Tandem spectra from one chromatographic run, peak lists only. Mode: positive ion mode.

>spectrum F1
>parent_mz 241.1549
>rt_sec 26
mass  Abundance
127.0509  106
135.0857  51
196.0967  142
241.1530  999
//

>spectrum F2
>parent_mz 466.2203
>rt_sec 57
mass  Abundance
146.0592  105
147.0637  38
159.0947  35
188.0706  999
189.0741  134
205.0981  186
206.0980  61
284.1107  33
//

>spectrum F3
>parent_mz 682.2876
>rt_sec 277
mass  Abundance
119.0492  31
147.0440  149
175.0398  29
177.0538  72
179.0690  129
207.0655  292
208.0694  51
221.0811  999
222.0837  93
287.0558  89
288.0583  25
367.2067  23
403.1370  47
623.2115  189
624.2163  52
682.2812  142
//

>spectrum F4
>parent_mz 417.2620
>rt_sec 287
mass  Abundance
102.0932  271
397.1666  178
417.2597  999
//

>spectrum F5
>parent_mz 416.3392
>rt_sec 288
mass  Abundance
102.0914  94
104.1072  40
399.2495  31
416.3377  999
//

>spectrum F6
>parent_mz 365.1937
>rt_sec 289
mass  Abundance
363.2049  26
365.1930  999
//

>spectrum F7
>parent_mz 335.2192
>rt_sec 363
mass  Abundance
333.2032  223
335.2194  999
//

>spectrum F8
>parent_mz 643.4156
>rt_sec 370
mass  Abundance
329.1720  31
331.1874  157
332.1907  34
333.2033  999
334.2069  203
335.2201  530
336.2222  101
337.2329  69
641.2757  29
641.3500  25
//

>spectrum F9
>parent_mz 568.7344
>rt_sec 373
mass  Abundance
130.0660  48
440.2081  35
449.2144  46
463.6947  34
469.7047  47
470.1993  34
476.7010  31
490.7323  63
504.7348  999
505.2384  611
505.7415  222
506.2432  54
527.7266  31
536.7346  295
537.2368  249
537.7353  80
538.2335  42
568.7331  43
//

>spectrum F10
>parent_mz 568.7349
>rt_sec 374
mass  Abundance
130.0642  46
427.6965  47
462.7126  39
463.6964  55
469.6989  87
470.2017  62
476.7075  47
477.2035  46
483.7108  37
490.7405  44
504.7355  999
505.2385  545
505.7381  247
506.2399  62
536.7358  322
537.2360  297
537.7398  52
568.7335  63
//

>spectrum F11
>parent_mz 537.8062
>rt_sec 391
mass  Abundance
86.0974  528
104.1083  268
120.0813  617
146.9815  176
217.1337  244
233.1326  121
245.1289  245
261.1253  234
342.1806  522
343.1853  125
374.2107  201
392.1963  361
461.2510  344
481.2332  999
482.2354  188
489.2502  730
490.2551  251
491.2645  204
//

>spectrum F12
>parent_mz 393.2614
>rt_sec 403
mass  Abundance
391.2468  999
393.2597  507
//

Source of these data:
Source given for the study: food metagenome
Acquired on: maXis
Sample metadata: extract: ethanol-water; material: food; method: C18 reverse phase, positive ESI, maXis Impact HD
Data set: GFOP - Food - Plate1-26;28
